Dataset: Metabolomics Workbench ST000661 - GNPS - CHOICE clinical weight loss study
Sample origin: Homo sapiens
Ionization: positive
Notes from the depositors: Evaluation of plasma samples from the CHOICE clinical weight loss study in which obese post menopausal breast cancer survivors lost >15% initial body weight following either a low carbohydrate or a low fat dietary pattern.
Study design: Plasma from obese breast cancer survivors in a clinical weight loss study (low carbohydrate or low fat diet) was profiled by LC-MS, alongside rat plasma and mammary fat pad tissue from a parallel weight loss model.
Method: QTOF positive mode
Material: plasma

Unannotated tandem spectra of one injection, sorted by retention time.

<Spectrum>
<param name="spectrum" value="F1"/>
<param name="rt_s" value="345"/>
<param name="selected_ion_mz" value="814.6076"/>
<peak_mz>184.0728 609.4985 631.4694 755.4639 756.5521 812.0240</peak_mz>
<I>166 21 79 115 999 22</I>
</Spectrum>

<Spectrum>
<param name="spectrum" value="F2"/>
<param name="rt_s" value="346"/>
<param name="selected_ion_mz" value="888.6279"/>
<peak_mz>184.0731 628.5172 705.5670 830.5670</peak_mz>
<I>351 55 70 999</I>
</Spectrum>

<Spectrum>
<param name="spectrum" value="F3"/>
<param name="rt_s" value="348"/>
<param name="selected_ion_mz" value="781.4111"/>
<peak_mz>125.0003 184.0736 185.0763 779.0776</peak_mz>
<I>36 999 146 56</I>
</Spectrum>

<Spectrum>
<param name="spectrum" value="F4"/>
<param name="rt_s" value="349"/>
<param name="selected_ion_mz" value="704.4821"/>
<peak_mz>125.0006 184.0744 185.0770 686.5676</peak_mz>
<I>45 999 178 32</I>
</Spectrum>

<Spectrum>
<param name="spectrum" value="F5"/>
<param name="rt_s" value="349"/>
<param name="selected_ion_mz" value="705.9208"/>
<peak_mz>86.0987 125.0006 184.0742 185.0769 186.0783 687.5712 703.3515</peak_mz>
<I>22 46 999 397 171 42 34</I>
</Spectrum>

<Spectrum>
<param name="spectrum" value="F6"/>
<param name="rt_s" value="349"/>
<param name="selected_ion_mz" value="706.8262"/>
<peak_mz>125.0010 184.0741 185.0771 186.0785 187.0810 688.5715 704.3486</peak_mz>
<I>35 999 391 309 48 39 27</I>
</Spectrum>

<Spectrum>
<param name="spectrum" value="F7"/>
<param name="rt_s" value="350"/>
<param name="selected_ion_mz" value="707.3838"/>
<peak_mz>125.0000 184.0738 185.0764 186.0789 187.0796</peak_mz>
<I>59 999 317 284 50</I>
</Spectrum>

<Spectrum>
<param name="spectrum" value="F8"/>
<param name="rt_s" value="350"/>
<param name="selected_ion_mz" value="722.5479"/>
<peak_mz>264.2751 264.2896 280.2612 418.1985 462.7993 502.5023 502.5207 520.5126 652.4485 682.4443 693.0115 722.5502</peak_mz>
<I>8 11 16 27 42 109 15 120 25 84 194 999</I>
</Spectrum>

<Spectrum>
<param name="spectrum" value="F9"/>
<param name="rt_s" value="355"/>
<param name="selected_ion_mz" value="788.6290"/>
<peak_mz>184.0732 185.0808 361.2729 502.3384 599.5042 605.5325 647.5019 730.5382 786.0182 788.6212</peak_mz>
<I>311 26 44 54 41 24 999 22 35 550</I>
</Spectrum>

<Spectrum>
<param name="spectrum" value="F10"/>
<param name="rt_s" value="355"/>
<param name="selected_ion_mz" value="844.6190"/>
<peak_mz>132.9228 184.0711 264.2691 502.5019 520.5079 645.4727 661.4598 769.4794 784.4950 785.4485 785.4800 786.5901 844.6090</peak_mz>
<I>14 105 101 106 62 15 125 8 60 135 89 94 999</I>
</Spectrum>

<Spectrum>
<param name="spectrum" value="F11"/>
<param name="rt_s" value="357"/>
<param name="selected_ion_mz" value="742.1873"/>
<peak_mz>125.0005 166.0639 184.0735 185.0757 336.2188 396.2466 469.2849 528.5160 546.5178 573.4860 712.5123 712.5261 720.4876 728.5110</peak_mz>
<I>107 98 999 227 109 70 53 258 171 149 65 72 94 58</I>
</Spectrum>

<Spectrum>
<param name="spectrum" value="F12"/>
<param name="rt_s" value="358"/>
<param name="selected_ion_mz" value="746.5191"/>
<peak_mz>86.0973 125.0002 184.0723 185.0758 186.0767 359.2605 605.4989 744.2268</peak_mz>
<I>28 53 999 240 104 55 29 27</I>
</Spectrum>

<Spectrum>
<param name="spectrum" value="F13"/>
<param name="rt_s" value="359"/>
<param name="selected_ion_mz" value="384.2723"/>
<peak_mz>79.0513 86.0969 105.0727 118.9202 136.9281 162.9460 180.9602 184.0722 222.0187 240.0317 262.2560 375.2697 381.1719 384.2748</peak_mz>
<I>58 56 48 71 44 480 38 38 74 87 194 617 73 999</I>
</Spectrum>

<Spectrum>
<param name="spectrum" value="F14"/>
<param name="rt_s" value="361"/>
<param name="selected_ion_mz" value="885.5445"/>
<peak_mz>184.0760 283.0250 788.5243 885.5381</peak_mz>
<I>104 179 50 999</I>
</Spectrum>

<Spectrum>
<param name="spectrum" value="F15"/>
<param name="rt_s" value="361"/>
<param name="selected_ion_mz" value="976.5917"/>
<peak_mz>184.0734 782.5693 976.6042</peak_mz>
<I>129 999 296</I>
</Spectrum>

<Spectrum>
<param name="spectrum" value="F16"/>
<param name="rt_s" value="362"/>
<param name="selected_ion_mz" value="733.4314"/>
<peak_mz>125.0005 184.0735 185.0765 731.2403</peak_mz>
<I>44 999 160 47</I>
</Spectrum>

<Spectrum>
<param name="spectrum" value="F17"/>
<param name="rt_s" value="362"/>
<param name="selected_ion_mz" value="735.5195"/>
<peak_mz>125.0012 184.0728 185.0760 186.0779 187.0800 733.2010 733.2490</peak_mz>
<I>26 999 366 235 41 37 75</I>
</Spectrum>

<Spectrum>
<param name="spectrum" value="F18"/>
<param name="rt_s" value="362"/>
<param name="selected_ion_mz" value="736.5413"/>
<peak_mz>125.0009 184.0726 185.0755 185.0969 186.0774 187.0792</peak_mz>
<I>148 999 443 63 547 196</I>
</Spectrum>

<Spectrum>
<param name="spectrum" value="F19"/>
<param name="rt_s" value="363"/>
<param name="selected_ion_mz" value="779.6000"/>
<peak_mz>184.0742 185.0745 596.5179 779.6068</peak_mz>
<I>439 17 92 999</I>
</Spectrum>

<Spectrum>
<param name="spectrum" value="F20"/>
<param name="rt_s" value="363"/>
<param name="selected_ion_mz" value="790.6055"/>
<peak_mz>184.0728 184.0895 369.3486 649.4999 649.5208 732.5554</peak_mz>
<I>269 38 52 47 153 999</I>
</Spectrum>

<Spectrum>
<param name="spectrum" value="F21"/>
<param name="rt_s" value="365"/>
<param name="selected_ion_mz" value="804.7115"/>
<peak_mz>125.0000 146.9802 184.0733 185.0751 186.0786 550.3307 599.5084 621.4875 623.5050 745.4777 802.0352</peak_mz>
<I>48 51 999 38 31 31 95 439 49 421 88</I>
</Spectrum>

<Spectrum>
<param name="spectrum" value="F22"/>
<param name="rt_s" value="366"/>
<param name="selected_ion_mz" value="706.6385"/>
<peak_mz>125.0014 184.0745 185.0778</peak_mz>
<I>41 999 177</I>
</Spectrum>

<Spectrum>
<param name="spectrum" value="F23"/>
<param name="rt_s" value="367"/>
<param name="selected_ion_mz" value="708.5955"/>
<peak_mz>86.0981 87.0958 124.9992 184.0749 185.0765 186.0784 187.0807 708.6035</peak_mz>
<I>11 11 13 372 150 117 38 999</I>
</Spectrum>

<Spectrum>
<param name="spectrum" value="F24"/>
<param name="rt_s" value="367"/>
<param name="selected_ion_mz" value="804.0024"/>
<peak_mz>125.0001 166.0651 184.0735 185.0786 732.6034 782.5685 783.5880 801.0208</peak_mz>
<I>21 32 999 118 50 265 51 69</I>
</Spectrum>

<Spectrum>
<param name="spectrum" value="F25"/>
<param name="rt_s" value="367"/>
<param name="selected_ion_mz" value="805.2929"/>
<peak_mz>125.0025 184.0739 184.0960 550.3397 622.4983 745.4902 784.5856 785.5844</peak_mz>
<I>36 999 43 50 200 117 60 120</I>
</Spectrum>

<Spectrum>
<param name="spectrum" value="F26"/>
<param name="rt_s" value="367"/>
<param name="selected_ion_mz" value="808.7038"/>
<peak_mz>86.0996 125.0014 184.0747 185.0774 186.0789 806.0093</peak_mz>
<I>21 51 999 341 139 116</I>
</Spectrum>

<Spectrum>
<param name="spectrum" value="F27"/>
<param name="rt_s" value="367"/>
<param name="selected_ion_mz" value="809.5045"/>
<peak_mz>125.0009 184.0746 185.0774 186.0784 807.0221</peak_mz>
<I>42 999 239 129 56</I>
</Spectrum>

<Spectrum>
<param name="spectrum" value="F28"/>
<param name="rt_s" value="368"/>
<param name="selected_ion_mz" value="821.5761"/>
<peak_mz>162.9544 184.0741 185.0753 478.3161 550.3257 761.4622 762.4547 818.9909 821.5884</peak_mz>
<I>6 240 34 13 7 6 103 33 999</I>
</Spectrum>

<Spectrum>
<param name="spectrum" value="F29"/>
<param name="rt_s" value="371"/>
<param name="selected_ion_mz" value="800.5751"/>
<peak_mz>86.0987 125.0015 166.0609 184.0736 184.8638 478.3285 496.3440 526.3168 782.5663 800.5858</peak_mz>
<I>43 218 61 999 31 30 145 62 836 419</I>
</Spectrum>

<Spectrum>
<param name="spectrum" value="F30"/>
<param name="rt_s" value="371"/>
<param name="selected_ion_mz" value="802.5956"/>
<peak_mz>184.0724 802.5912</peak_mz>
<I>195 999</I>
</Spectrum>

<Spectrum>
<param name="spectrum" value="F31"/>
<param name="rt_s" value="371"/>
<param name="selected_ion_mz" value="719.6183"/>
<peak_mz>125.0005 184.0736 185.0788 186.0781 701.5846 701.6020</peak_mz>
<I>29 999 238 177 29 37</I>
</Spectrum>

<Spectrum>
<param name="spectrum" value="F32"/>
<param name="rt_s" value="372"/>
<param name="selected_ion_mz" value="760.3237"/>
<peak_mz>86.0982 125.0001 184.0733 185.0762 186.0779 757.1751</peak_mz>
<I>23 59 999 189 21 21</I>
</Spectrum>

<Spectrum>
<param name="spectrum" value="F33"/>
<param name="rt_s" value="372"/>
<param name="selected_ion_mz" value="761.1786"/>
<peak_mz>86.0985 125.0000 184.0733 185.0761 186.0777 758.1832</peak_mz>
<I>27 57 999 299 120 20</I>
</Spectrum>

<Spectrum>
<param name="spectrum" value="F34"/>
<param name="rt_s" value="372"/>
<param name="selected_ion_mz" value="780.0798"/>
<peak_mz>184.0723 184.0887 185.0779 758.5704 758.5987 759.5685 760.5766</peak_mz>
<I>558 112 25 597 203 999 152</I>
</Spectrum>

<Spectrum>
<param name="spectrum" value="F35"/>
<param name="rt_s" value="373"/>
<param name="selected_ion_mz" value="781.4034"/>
<peak_mz>86.0957 146.9802 184.0743 185.0750 575.5240 576.5109 597.4772 598.4934 722.4796 759.5882 760.5746 760.6077</peak_mz>
<I>50 39 999 29 77 103 53 408 260 229 59 89</I>
</Spectrum>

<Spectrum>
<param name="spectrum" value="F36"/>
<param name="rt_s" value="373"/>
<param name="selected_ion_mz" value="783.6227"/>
<peak_mz>86.0984 125.0001 184.0735 185.0762 781.0866</peak_mz>
<I>21 51 999 238 79</I>
</Spectrum>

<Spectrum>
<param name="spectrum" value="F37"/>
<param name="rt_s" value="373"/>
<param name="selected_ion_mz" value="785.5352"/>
<peak_mz>86.0978 125.0007 184.0731 185.0773 186.0772 187.0790 783.1166 783.5774</peak_mz>
<I>24 47 999 369 203 32 25 94</I>
</Spectrum>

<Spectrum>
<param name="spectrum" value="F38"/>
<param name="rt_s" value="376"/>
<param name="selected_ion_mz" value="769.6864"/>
<peak_mz>184.0729 185.0749 478.3324 502.3295 575.5096 597.4850 600.4966 600.5121 628.5375 721.4843 758.5691 758.5933 759.5720 769.6774</peak_mz>
<I>999 148 57 187 38 48 37 85 74 115 433 54 40 52</I>
</Spectrum>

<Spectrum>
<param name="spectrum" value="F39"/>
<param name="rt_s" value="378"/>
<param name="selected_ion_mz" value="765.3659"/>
<peak_mz>623.5048 624.5077</peak_mz>
<I>564 999</I>
</Spectrum>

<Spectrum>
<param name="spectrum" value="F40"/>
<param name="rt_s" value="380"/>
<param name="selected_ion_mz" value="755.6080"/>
<peak_mz>125.0007 184.0745 185.0777 755.6019</peak_mz>
<I>24 999 61 961</I>
</Spectrum>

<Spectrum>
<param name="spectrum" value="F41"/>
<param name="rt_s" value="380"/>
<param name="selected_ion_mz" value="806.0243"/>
<peak_mz>125.0007 184.0716 184.0840 185.0819 623.5020 784.5919 785.5845</peak_mz>
<I>128 999 155 117 286 722 642</I>
</Spectrum>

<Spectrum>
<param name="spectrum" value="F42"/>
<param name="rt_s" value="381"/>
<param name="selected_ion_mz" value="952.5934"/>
<peak_mz>184.0728 758.5710 952.5990</peak_mz>
<I>144 999 115</I>
</Spectrum>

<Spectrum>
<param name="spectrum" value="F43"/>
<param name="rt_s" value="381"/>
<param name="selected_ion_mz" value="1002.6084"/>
<peak_mz>184.0737 808.5828 1002.6177</peak_mz>
<I>112 999 172</I>
</Spectrum>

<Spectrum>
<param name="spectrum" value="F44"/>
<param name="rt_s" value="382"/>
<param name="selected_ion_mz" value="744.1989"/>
<peak_mz>125.0005 184.0722 602.5188</peak_mz>
<I>27 999 207</I>
</Spectrum>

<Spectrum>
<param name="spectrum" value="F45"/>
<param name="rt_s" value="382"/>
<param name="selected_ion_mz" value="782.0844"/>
<peak_mz>184.0735 598.4896 780.5601</peak_mz>
<I>999 62 119</I>
</Spectrum>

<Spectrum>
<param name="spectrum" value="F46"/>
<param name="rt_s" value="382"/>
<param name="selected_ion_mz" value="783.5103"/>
<peak_mz>125.0004 184.0733 185.0757</peak_mz>
<I>34 999 122</I>
</Spectrum>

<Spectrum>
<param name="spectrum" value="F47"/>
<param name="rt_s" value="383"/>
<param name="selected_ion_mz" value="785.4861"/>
<peak_mz>86.0983 124.9999 184.0735 185.0760 783.0966</peak_mz>
<I>23 62 999 263 98</I>
</Spectrum>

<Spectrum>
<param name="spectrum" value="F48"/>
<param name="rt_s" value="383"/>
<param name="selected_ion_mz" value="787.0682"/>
<peak_mz>86.0982 124.9999 184.0737 185.0767 186.0778 784.1001</peak_mz>
<I>21 48 999 280 96 39</I>
</Spectrum>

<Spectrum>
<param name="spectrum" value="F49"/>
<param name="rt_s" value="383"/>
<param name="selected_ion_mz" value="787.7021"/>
<peak_mz>125.0002 184.0735 185.0763 186.0777 187.0804 785.1033</peak_mz>
<I>34 999 405 287 33 58</I>
</Spectrum>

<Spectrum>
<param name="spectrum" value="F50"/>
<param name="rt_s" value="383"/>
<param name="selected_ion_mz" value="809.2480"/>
<peak_mz>86.0981 124.9997 184.0733 185.0750 806.0517</peak_mz>
<I>23 65 999 25 27</I>
</Spectrum>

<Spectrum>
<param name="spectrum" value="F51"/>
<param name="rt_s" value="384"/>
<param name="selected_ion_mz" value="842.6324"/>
<peak_mz>184.0728 784.5858 842.6268</peak_mz>
<I>220 999 286</I>
</Spectrum>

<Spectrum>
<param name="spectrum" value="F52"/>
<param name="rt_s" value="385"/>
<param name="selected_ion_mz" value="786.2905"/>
<peak_mz>86.0982 125.0002 184.0736 185.0762 783.0851</peak_mz>
<I>23 58 999 165 22</I>
</Spectrum>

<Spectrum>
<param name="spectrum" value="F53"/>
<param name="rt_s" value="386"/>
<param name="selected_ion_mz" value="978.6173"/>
<peak_mz>184.0733 784.5848 978.6161</peak_mz>
<I>149 999 151</I>
</Spectrum>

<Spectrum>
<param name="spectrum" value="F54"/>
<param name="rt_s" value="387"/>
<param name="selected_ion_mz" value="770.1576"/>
<peak_mz>125.0001 184.0732 185.0761 185.0864 186.0792 480.3484 625.5129 626.5211 627.5472 628.5290 766.5624</peak_mz>
<I>54 999 142 39 41 76 264 31 93 145 77</I>
</Spectrum>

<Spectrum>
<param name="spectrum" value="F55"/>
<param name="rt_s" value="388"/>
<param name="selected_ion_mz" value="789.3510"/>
<peak_mz>125.0005 184.0724 185.0760 504.3444 506.3558 524.3123 530.5233 583.5122 601.5144 625.5004 710.4868 730.4831 759.5300 784.5936</peak_mz>
<I>103 999 106 66 98 106 207 70 72 243 78 125 67 123</I>
</Spectrum>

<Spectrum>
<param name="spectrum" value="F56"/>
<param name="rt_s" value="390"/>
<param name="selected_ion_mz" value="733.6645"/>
<peak_mz>125.0000 184.0734 185.0763 186.0772 715.6063 731.2894</peak_mz>
<I>33 999 302 126 35 21</I>
</Spectrum>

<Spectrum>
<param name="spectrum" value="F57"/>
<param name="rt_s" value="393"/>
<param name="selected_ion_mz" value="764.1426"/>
<peak_mz>184.0732 185.0722 185.0934 186.0777 478.3102 579.5293 705.4808</peak_mz>
<I>343 156 40 22 86 999 52</I>
</Spectrum>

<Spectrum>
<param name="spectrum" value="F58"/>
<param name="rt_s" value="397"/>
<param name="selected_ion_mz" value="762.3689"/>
<peak_mz>86.0984 125.0002 184.0734 185.0762 186.0767</peak_mz>
<I>25 59 999 190 35</I>
</Spectrum>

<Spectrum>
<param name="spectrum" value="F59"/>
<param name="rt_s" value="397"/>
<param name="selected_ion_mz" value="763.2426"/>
<peak_mz>86.0988 125.0001 184.0734 185.0764 186.0773 760.1696</peak_mz>
<I>26 60 999 321 122 31</I>
</Spectrum>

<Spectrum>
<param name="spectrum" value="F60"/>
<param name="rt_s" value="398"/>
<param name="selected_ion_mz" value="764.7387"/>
<peak_mz>184.0733 185.0765 186.0779 187.0809 579.5328 623.5082 762.1782</peak_mz>
<I>999 510 540 131 765 35 94</I>
</Spectrum>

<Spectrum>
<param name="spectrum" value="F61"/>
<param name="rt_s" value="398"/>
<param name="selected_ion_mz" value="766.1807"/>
<peak_mz>124.9975 127.0037 184.0737 185.0760 186.0788 187.0775 579.5297 580.5344 625.5208 764.1357 764.5745 764.6223</peak_mz>
<I>80 67 461 171 228 79 109 69 999 60 79 33</I>
</Spectrum>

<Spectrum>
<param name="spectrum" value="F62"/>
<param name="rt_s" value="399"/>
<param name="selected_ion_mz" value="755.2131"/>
<peak_mz>266.2890 327.2880 361.2732 613.5045 613.5245 614.5262</peak_mz>
<I>41 137 216 62 999 250</I>
</Spectrum>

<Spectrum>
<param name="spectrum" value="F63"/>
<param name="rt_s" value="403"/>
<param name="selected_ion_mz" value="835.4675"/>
<peak_mz>125.0001 184.0736 185.0761 832.9514</peak_mz>
<I>44 999 153 64</I>
</Spectrum>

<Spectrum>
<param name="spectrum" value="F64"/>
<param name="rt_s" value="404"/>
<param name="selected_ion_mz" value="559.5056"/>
<peak_mz>187.1510 279.2688</peak_mz>
<I>102 999</I>
</Spectrum>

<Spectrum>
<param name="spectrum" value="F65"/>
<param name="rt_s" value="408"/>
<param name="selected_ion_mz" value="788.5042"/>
<peak_mz>124.9998 184.0732 185.0758 186.0771 786.1067</peak_mz>
<I>42 999 304 115 52</I>
</Spectrum>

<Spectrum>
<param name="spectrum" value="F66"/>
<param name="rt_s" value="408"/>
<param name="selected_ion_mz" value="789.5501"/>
<peak_mz>125.0000 184.0729 185.0761 186.0776 787.0884</peak_mz>
<I>40 999 402 252 27</I>
</Spectrum>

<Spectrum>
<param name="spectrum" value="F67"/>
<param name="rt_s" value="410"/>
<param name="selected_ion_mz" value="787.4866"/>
<peak_mz>86.0993 125.0013 184.0747 185.0771 785.1088</peak_mz>
<I>25 67 999 266 96</I>
</Spectrum>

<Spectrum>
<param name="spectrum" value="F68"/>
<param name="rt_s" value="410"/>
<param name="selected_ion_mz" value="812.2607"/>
<peak_mz>86.0986 125.0005 184.0744 185.0774 809.0188</peak_mz>
<I>23 54 999 158 29</I>
</Spectrum>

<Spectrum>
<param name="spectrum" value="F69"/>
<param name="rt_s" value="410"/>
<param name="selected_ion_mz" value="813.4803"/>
<peak_mz>86.0977 125.0021 184.0744 185.0770 186.0788 811.0048 811.0579</peak_mz>
<I>26 46 999 284 174 24 29</I>
</Spectrum>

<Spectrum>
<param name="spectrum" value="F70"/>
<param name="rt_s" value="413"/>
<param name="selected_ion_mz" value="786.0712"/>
<peak_mz>125.0006 184.0736 185.0770 524.3661 784.0690 784.1144</peak_mz>
<I>53 999 31 31 26 119</I>
</Spectrum>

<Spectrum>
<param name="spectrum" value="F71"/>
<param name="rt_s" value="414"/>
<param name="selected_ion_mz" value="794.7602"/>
<peak_mz>125.0003 184.0739 554.3605 651.5352 652.5372 653.5429 792.0854</peak_mz>
<I>25 999 33 43 70 668 51</I>
</Spectrum>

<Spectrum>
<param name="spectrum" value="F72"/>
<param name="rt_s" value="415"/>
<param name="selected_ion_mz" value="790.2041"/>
<peak_mz>124.9995 184.0735 185.0769 186.0785 187.0798 187.0912 605.5591 775.6187 776.6176 776.6345 786.6034 787.5989 787.6468 788.6002</peak_mz>
<I>55 999 298 240 40 28 147 117 32 56 108 68 39 66</I>
</Spectrum>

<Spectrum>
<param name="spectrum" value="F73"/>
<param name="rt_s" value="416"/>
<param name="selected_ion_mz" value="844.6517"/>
<peak_mz>184.0732 786.5977</peak_mz>
<I>209 999</I>
</Spectrum>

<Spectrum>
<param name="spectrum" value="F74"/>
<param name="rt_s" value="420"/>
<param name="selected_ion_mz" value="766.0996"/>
<peak_mz>151.1525 184.0746 267.2684 580.5439 603.5358 625.4967 723.4960</peak_mz>
<I>27 250 27 240 999 23 58</I>
</Spectrum>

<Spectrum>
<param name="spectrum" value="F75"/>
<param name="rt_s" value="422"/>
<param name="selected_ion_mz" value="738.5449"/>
<peak_mz>93.0727 117.0647 131.0891 189.1679 203.1796 280.2956 280.3059 293.2872 361.2757 378.2758 484.2880 597.5211 720.5248 738.5402</peak_mz>
<I>11 24 13 21 21 19 28 32 433 252 25 169 50 999</I>
</Spectrum>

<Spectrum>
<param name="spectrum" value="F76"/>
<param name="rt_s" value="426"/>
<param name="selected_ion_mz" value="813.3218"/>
<peak_mz>125.0003 184.0732 185.0763 524.3715 810.0279 810.0675</peak_mz>
<I>46 999 58 28 20 43</I>
</Spectrum>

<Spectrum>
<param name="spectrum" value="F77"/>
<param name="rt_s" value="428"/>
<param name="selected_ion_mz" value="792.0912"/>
<peak_mz>184.0762 185.0734 187.0823 310.8851 598.5452 598.5578 606.5459 722.5460 792.0919</peak_mz>
<I>999 183 73 142 295 328 264 866 491</I>
</Spectrum>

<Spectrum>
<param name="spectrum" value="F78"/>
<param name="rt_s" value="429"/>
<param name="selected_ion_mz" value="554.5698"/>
<peak_mz>252.2704 253.2713 254.2787 264.2690 265.2707 266.2738 282.2783 283.2810 283.3025 284.2840 506.5178 518.5237 536.5300</peak_mz>
<I>45 34 25 245 451 230 51 64 35 21 31 105 999</I>
</Spectrum>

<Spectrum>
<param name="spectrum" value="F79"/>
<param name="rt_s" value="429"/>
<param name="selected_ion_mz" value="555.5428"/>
<peak_mz>264.2687 265.2726 266.2744 267.2915 519.5252 537.5101 537.5339 537.5760 555.5424</peak_mz>
<I>394 496 238 179 42 127 999 169 322</I>
</Spectrum>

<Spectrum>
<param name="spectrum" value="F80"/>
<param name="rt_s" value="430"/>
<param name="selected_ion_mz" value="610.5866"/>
<peak_mz>59.0632 59.0689 311.2598 313.2669 338.2714 339.2758 575.5020 593.5004</peak_mz>
<I>101 48 74 255 193 328 999 230</I>
</Spectrum>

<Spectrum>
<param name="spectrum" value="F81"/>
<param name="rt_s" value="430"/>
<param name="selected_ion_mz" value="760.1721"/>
<peak_mz>125.0015 184.0739 741.6219 757.2057</peak_mz>
<I>50 999 39 25</I>
</Spectrum>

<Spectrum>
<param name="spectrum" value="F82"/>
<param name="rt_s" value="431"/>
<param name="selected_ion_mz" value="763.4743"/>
<peak_mz>125.0011 184.0741 185.0774 761.1713 761.2158</peak_mz>
<I>35 999 133 47 20</I>
</Spectrum>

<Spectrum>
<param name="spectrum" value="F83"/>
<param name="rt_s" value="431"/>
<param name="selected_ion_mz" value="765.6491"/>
<peak_mz>184.0740 185.0775 186.0793 187.0808 579.5342 580.5371 624.5512 706.5749 763.2018 763.2291</peak_mz>
<I>999 422 335 97 124 817 49 80 91 50</I>
</Spectrum>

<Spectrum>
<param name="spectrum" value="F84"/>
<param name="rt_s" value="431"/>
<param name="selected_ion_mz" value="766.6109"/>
<peak_mz>184.0745 185.0780 186.0817 579.5356 580.5208 580.5504 581.5358 625.5206 625.5538 706.5711 766.6105</peak_mz>
<I>299 35 53 48 38 38 188 169 114 21 999</I>
</Spectrum>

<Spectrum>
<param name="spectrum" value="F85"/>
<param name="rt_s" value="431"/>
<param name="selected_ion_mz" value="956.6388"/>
<peak_mz>184.0724 761.5912 762.5995 956.6268</peak_mz>
<I>158 21 999 368</I>
</Spectrum>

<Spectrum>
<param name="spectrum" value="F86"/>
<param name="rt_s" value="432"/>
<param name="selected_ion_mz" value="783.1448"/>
<peak_mz>184.0725 294.3077 294.3209 385.2720 599.5785</peak_mz>
<I>999 93 279 532 266</I>
</Spectrum>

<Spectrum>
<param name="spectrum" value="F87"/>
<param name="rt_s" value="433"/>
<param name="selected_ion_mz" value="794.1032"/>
<peak_mz>125.0007 166.0683 184.0740 185.0768 186.0727 507.3602 524.3608 606.5447 651.4553 653.5585 789.6177 789.6757 794.1130</peak_mz>
<I>120 30 999 339 39 25 63 33 25 217 794 28 72</I>
</Spectrum>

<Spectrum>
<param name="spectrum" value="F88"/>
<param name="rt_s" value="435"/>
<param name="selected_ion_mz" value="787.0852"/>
<peak_mz>86.0993 125.0007 184.0741 185.0767 768.6487 784.1730</peak_mz>
<I>20 44 999 144 38 22</I>
</Spectrum>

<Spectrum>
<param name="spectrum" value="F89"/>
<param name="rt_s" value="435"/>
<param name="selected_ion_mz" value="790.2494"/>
<peak_mz>125.0010 184.0739 185.0767 787.1042 788.6093</peak_mz>
<I>57 999 182 27 46</I>
</Spectrum>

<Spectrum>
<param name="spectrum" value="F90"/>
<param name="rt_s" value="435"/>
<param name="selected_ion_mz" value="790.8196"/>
<peak_mz>125.0010 184.0743 185.0771 186.0783 788.1143</peak_mz>
<I>46 999 406 164 93</I>
</Spectrum>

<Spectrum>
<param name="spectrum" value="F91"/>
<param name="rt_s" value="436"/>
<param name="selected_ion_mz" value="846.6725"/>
<peak_mz>125.0010 184.0738 788.6147</peak_mz>
<I>20 665 999</I>
</Spectrum>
